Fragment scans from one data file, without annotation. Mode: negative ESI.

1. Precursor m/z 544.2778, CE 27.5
[59.0127,127] [61.9872,999] [71.0127,21] [101.0235,24] [109.0650,20] [485.3138,66]

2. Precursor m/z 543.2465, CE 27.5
[59.0127,113] [61.9872,43] [71.0127,42] [85.0286,15] [95.0128,21] [101.0234,26] [107.0129,37] [109.0287,14] [111.0080,25] [123.0080,158] [125.0237,196] [136.9871,15] [137.0239,14] [139.0031,46] [140.0110,33] [141.0188,20] [151.0032,97] [168.0060,36] [169.0138,212] [300.9998,15] [313.0565,17] [543.2458,999]

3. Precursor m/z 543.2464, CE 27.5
[59.0127,42] [71.0127,26] [85.0285,17] [89.0233,19] [95.0127,19] [101.0235,25] [107.0130,39] [111.0080,25] [113.0236,18] [123.0081,148] [125.0237,192] [136.9875,14] [139.0030,47] [140.0110,34] [141.0186,22] [151.0031,103] [168.0060,39] [169.0139,236] [211.0247,23] [271.0425,16] [313.0565,18] [543.2464,999]

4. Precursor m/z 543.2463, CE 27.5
[59.0126,763] [61.9872,272] [71.0127,517] [73.0284,165] [85.0284,62] [89.0234,999] [96.9592,57] [99.0078,282] [101.0235,397] [113.0237,86] [119.0343,43] [125.0236,198] [131.0343,161] [149.0450,907] [161.0455,54] [169.0140,104] [191.0561,184] [221.0662,92] [251.0779,134] [311.0988,52] [483.2244,223] [543.2466,67]

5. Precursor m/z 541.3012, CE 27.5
[59.0126,999] [61.9872,96] [71.0127,140] [85.0285,35] [89.0234,184] [101.0234,96] [113.0235,62] [119.0342,88] [125.0236,28] [161.0451,33] [169.0139,27] [179.0558,55] [481.2816,140] [482.2858,27]

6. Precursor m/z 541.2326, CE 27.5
[59.0127,61] [71.0128,52] [88.9872,23] [89.0233,24] [101.0235,30] [107.0130,51] [111.0079,26] [123.0081,143] [125.0237,232] [126.0271,24] [139.0032,43] [140.0115,32] [141.0191,27] [151.0032,93] [168.0060,56] [169.0139,329] [170.0179,33] [171.0186,24] [211.0248,103] [271.0467,126] [313.0571,31] [541.2278,999]

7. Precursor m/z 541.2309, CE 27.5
[59.0126,94] [61.9872,56] [71.0126,56] [88.9871,53] [89.0234,31] [95.0129,34] [101.0236,41] [107.0131,71] [111.0079,35] [123.0080,207] [125.0237,296] [139.0029,64] [140.0112,46] [151.0031,131] [168.0065,54] [169.0139,440] [170.0169,34] [300.9995,59] [313.0576,39] [511.2197,547] [512.2230,90] [541.2303,999]

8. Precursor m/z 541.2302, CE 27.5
[59.0127,37] [69.9856,18] [71.0127,43] [85.0284,18] [89.0234,24] [95.0129,25] [96.9591,18] [101.0237,22] [107.0129,35] [111.0079,31] [123.0080,146] [125.0237,170] [139.0032,40] [140.0110,36] [141.0187,22] [151.0032,75] [168.0059,39] [169.0139,226] [211.0244,20] [271.0470,26] [301.0002,45] [541.2307,999]

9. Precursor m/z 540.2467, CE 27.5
[59.0127,78] [61.9872,999]

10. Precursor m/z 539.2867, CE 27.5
[59.0126,999] [61.9872,67] [71.0127,152] [73.0283,43] [83.0127,24] [85.0284,65] [89.0236,20] [99.0080,20] [101.0235,107] [113.0236,64] [159.0294,21] [161.0451,169] [479.2662,119]

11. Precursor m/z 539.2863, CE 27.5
[59.0127,999] [61.9872,131] [71.0127,198] [73.0284,45] [83.0129,25] [85.0284,91] [89.0234,127] [99.0081,25] [101.0235,147] [113.0237,78] [119.0342,57] [125.0240,24] [161.0451,121] [169.0144,22] [179.0559,41] [287.2030,37] [317.2128,34] [341.2698,31] [479.2660,314] [480.2677,41] [523.2568,69]

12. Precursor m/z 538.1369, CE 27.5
[59.0127,655] [61.9872,141] [71.0127,127] [73.0283,32] [85.0284,62] [101.0235,85] [107.0129,108] [113.0236,50] [123.0081,154] [125.0237,399] [139.0031,43] [151.0032,92] [161.0452,72] [168.0063,35] [169.0139,555] [223.0638,35] [313.0571,95] [315.1974,55] [316.2008,49] [477.2917,61] [478.2998,43] [538.1366,999]

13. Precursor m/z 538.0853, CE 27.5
[59.0127,33] [61.9872,999] [125.0239,26] [169.0138,36]

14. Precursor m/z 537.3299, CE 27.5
[59.0127,136] [71.0127,90] [73.0284,15] [83.0128,15] [85.0285,36] [89.0234,47] [101.0235,58] [113.0236,27] [123.0081,22] [125.0237,111] [168.0061,19] [169.0138,158] [211.0246,53] [271.0462,64] [313.0571,81] [329.2335,17] [357.2657,72] [375.2758,198] [376.2785,23] [493.1730,36] [519.3184,18] [537.3289,999]

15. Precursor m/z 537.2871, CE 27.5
[73.0284,23] [109.0287,29] [147.1174,999] [148.1208,59] [173.0968,173] [217.1235,22] [327.1608,26] [345.1713,26] [363.1818,54] [537.2866,38]

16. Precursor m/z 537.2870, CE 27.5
[59.0127,25] [61.9872,25] [85.0285,20] [95.0492,40] [147.1174,999] [148.1205,49] [151.0760,26] [173.0968,211] [191.1077,23] [217.0870,27] [297.1500,36] [315.1611,73] [327.1605,31] [333.1716,39] [345.1709,28] [537.2801,25]

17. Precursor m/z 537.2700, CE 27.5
[59.0127,167] [71.0127,77] [73.0284,27] [85.0285,45] [101.0235,64] [113.0237,28] [161.0450,45] [315.1972,999] [316.2007,125] [477.2504,483] [478.2537,86]

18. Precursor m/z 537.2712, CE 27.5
[59.0126,999] [61.9872,145] [71.0127,406] [73.0284,131] [83.0126,76] [85.0284,169] [89.0234,121] [93.0334,73] [99.0078,63] [101.0235,343] [113.0236,177] [123.0082,59] [125.0239,145] [137.0238,139] [161.0451,330] [168.0065,55] [169.0138,170] [211.0240,51] [271.0459,61] [315.1978,178] [477.2505,800] [478.2545,135]

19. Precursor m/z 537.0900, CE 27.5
[95.0128,25] [123.0078,39] [185.0238,30] [201.0191,31] [203.0349,30] [229.0148,69] [231.0300,26] [245.0095,26] [257.0097,67] [258.0159,22] [274.0120,22] [275.0205,227] [283.9972,32] [299.9919,40] [300.9996,883] [302.0036,75] [493.1009,27] [537.0897,999]

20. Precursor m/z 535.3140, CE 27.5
[59.0126,92] [61.9872,10] [71.0127,70] [73.0283,12] [78.9579,25] [83.0127,11] [85.0284,25] [89.0234,41] [96.9592,234] [96.9684,54] [101.0236,53] [113.0236,24] [125.0237,14] [125.0965,11] [145.0291,20] [169.0134,11] [171.1024,39] [355.2497,38] [373.2602,136] [374.2632,14] [517.3040,18] [535.3138,999]

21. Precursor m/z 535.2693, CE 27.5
[59.0126,999] [61.9872,344] [78.9579,101] [96.9592,95] [318.7748,100] [429.2560,92]

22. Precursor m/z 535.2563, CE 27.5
[59.0127,668] [61.9872,240] [71.0127,264] [73.0283,73] [85.0284,120] [89.0234,156] [101.0234,197] [113.0235,117] [121.0287,102] [123.0081,123] [125.0239,178] [148.0524,210] [163.0760,152] [169.0139,183] [171.1024,65] [271.0467,70] [283.1711,691] [284.1741,72] [313.1817,587] [314.1862,75] [475.2349,999] [476.2388,153]

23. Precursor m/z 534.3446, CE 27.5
[59.0126,305] [61.9872,999] [474.3600,22]

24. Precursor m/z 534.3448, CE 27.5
[61.9872,999]

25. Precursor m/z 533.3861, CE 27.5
[59.0127,999]

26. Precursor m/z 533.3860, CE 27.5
[59.0127,999] [473.3656,23]

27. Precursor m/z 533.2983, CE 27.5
[59.0127,225] [61.9872,76] [71.0127,176] [73.0285,48] [85.0285,64] [89.0234,87] [96.9591,70] [101.0235,123] [113.0235,48] [117.0338,156] [119.0494,77] [125.0238,63] [145.0289,594] [163.0396,107] [169.0136,55] [185.1180,55] [307.0831,56] [341.2338,59] [353.2344,55] [355.2502,53] [371.2448,198] [533.2985,999]

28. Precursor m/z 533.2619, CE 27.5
[59.0127,999] [61.9872,115] [71.0127,575] [73.0283,256] [85.0285,264] [89.0234,284] [101.0235,612] [103.0391,177] [113.0235,179] [119.0341,133] [125.0238,312] [145.0289,207] [161.0451,122] [163.0607,544] [165.1280,234] [169.0138,151] [205.0719,104] [307.1055,128] [327.1812,105] [473.2401,911] [474.2419,125] [497.2039,235]

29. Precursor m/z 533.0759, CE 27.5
[78.9580,62] [79.9563,25] [96.9592,999] [145.0288,41] [165.0553,22] [341.0672,31] [353.2343,20] [435.1088,33]

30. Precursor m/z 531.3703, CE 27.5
[59.0126,999] [423.3282,76] [531.3710,50]

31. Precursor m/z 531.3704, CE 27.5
[59.0127,999]

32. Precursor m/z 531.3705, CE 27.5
[59.0127,999] [299.2377,21] [453.3384,256] [454.3411,38] [471.3513,22] [497.3290,52]

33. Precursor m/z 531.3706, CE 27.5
[59.0126,999]

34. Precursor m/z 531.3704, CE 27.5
[59.0127,999]

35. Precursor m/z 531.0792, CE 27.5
[60.9919,167] [66.0087,29] [88.9870,999] [109.0288,59] [123.0080,24] [123.0443,28] [125.0236,455] [137.0238,67] [151.0392,35] [161.0601,24] [169.0137,922] [170.0166,37] [179.0351,25] [193.0139,36] [203.0703,30] [205.0501,29] [245.0819,71] [271.0627,49] [289.0723,324] [290.0757,23] [441.0835,474] [442.0879,48]

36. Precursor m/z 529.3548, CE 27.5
[59.0127,999] [469.3336,374] [470.3370,74]

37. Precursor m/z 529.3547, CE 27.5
[59.0127,999]

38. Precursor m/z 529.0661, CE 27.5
[79.9563,25] [96.9592,999] [255.0304,24] [284.0335,27] [285.0410,31] [431.0992,61]

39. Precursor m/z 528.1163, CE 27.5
[61.9872,999]

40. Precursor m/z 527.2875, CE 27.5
[59.0126,86] [61.9872,26] [71.0127,40] [89.0234,37] [101.0235,44] [111.0807,94] [113.0236,20] [167.1075,21] [195.1389,54] [247.2074,23] [253.0933,165] [291.1973,999] [292.2007,116] [527.2866,40]

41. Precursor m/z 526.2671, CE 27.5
[59.0127,53] [61.9872,999]

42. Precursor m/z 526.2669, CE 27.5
[59.0127,114] [61.9872,999]

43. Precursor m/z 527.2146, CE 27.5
[59.0127,50] [61.9872,157] [71.0127,41] [72.9921,13] [79.0179,16] [83.0128,13] [85.0285,20] [95.0128,26] [101.0235,20] [107.0130,45] [111.0079,27] [123.0080,193] [125.0237,199] [136.9875,20] [139.0031,53] [140.0110,38] [141.0189,27] [151.0032,118] [168.0061,38] [169.0139,210] [375.2031,39] [527.2141,999]

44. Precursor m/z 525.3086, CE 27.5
[59.0127,999] [61.9872,20] [71.0128,60] [73.0284,23] [85.0285,26] [101.0236,50] [113.0235,22] [161.0450,60] [465.2849,108]

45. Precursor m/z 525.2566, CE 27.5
[58.0048,33] [59.0127,806] [71.0127,542] [72.9920,28] [73.0284,72] [83.0130,36] [85.0286,85] [87.0080,37] [89.0234,948] [101.0235,449] [113.0237,127] [119.0342,66] [125.0240,38] [131.0343,354] [143.0347,23] [149.0450,999] [150.0484,24] [161.0451,22] [169.0135,33] [191.0559,192] [303.1614,52] [311.1002,25]

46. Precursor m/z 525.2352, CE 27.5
[59.0126,69] [61.9872,40] [71.0127,53] [85.0284,20] [89.0234,22] [101.0235,31] [107.0130,28] [111.0079,25] [123.0080,133] [125.0237,146] [139.0033,45] [140.0111,31] [151.0030,109] [168.0059,38] [169.0138,211] [211.0249,45] [271.0465,53] [313.0005,33] [328.0224,31] [343.0464,46] [487.2187,38] [525.2353,999]

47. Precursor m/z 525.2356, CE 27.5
[59.0127,59] [60.9919,40] [71.0127,41] [85.0284,22] [88.9870,271] [95.0129,25] [101.0235,36] [107.0129,45] [111.0080,30] [123.0081,197] [125.0238,204] [139.0030,60] [140.0110,40] [141.0188,33] [151.0031,153] [168.0060,48] [169.0139,277] [211.0245,19] [271.0460,22] [300.9991,19] [313.0578,23] [525.2395,999]

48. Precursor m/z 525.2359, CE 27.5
[59.0127,28] [60.9919,23] [71.0127,28] [85.0285,12] [88.9870,162] [95.0129,19] [101.0235,22] [107.0129,27] [111.0079,20] [123.0080,133] [125.0237,139] [136.9875,14] [139.0030,42] [140.0110,29] [141.0187,17] [151.0031,104] [168.0060,38] [169.0138,189] [211.0250,13] [271.0460,12] [313.0578,16] [525.2358,999]

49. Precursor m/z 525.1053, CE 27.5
[59.0126,33] [60.9919,147] [61.9872,43] [71.0127,34] [88.9870,999] [101.0237,20] [123.0081,50] [125.0237,77] [151.0030,28] [169.0139,86] [301.0001,26]

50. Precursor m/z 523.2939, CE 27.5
[59.0127,999] [61.9871,33] [71.0128,86] [73.0284,24] [85.0284,40] [89.0236,21] [101.0235,61] [113.0238,33] [125.0236,30] [161.0451,57] [169.0141,33] [359.2812,39] [360.2843,46] [361.2871,81] [463.2711,104]

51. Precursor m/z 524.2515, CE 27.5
[59.0127,97] [61.9872,999] [300.2058,44] [301.2087,32] [463.2610,21] [464.2647,59]

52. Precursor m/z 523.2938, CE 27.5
[59.0127,999] [61.9872,42] [71.0127,79] [73.0283,22] [85.0285,31] [101.0235,57] [113.0237,32] [161.0451,65] [360.2836,23] [361.2876,37] [463.2707,110]

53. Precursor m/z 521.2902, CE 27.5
[59.0127,999] [61.9871,55] [71.0128,118] [73.0283,59] [83.0126,36] [85.0284,60] [99.0077,26] [101.0234,74] [113.0237,31] [161.0447,53] [299.2025,470] [300.2054,60] [461.2557,491] [462.2601,76] [521.2878,83]

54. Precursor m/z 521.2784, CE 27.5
[59.0127,999] [60.0161,22] [71.0127,211] [73.0285,58] [83.0129,29] [85.0285,93] [89.0234,52] [99.0080,24] [101.0235,143] [113.0237,76] [125.0237,48] [159.0299,22] [161.0452,151] [169.0141,36] [340.2578,22] [341.2663,26] [357.2657,38] [358.2690,72] [359.2772,163] [461.2559,125]

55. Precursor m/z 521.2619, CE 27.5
[59.0126,999] [61.9871,59] [71.0127,357] [73.0283,240] [85.0284,123] [87.0077,81] [89.0234,311] [101.0235,549] [103.0391,195] [113.0236,75] [115.0392,58] [119.0342,142] [125.0235,54] [131.0343,86] [143.0344,121] [145.0499,55] [163.0607,833] [205.0716,257] [265.0933,78] [315.1823,54] [461.2402,335] [462.2437,46]

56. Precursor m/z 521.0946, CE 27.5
[59.0126,20] [60.9919,149] [71.0127,22] [88.9870,999] [123.0081,26] [125.0236,69] [168.0058,30] [169.0139,111] [211.0247,133] [271.0465,204] [331.0670,24]

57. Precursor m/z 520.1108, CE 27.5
[125.0237,281] [137.0238,127] [151.0032,148] [163.0034,116] [164.0112,406] [177.0190,415] [186.0195,151] [191.0216,127] [202.9989,224] [204.0299,243] [230.0094,450] [287.0201,169] [315.0154,135] [333.0256,125] [338.0316,171] [355.0683,142] [356.0407,209] [368.0996,208] [373.0434,174] [374.0517,129] [394.0788,999] [520.1108,811]

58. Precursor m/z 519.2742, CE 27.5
[59.0126,999] [61.9874,831] [71.0127,566] [73.0281,176] [78.9578,156] [85.0285,285] [89.0235,335] [101.0232,445] [149.0466,138] [161.0445,234] [272.7268,157] [280.0787,165] [519.2712,953]

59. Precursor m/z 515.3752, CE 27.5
[59.0127,999]

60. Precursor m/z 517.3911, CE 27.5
[59.0127,999]

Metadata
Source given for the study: Vernicia fordii
Mass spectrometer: Q Exactive
Project: Reference metabolome of Vernicia fordii, several tissues, redundant spectra removed
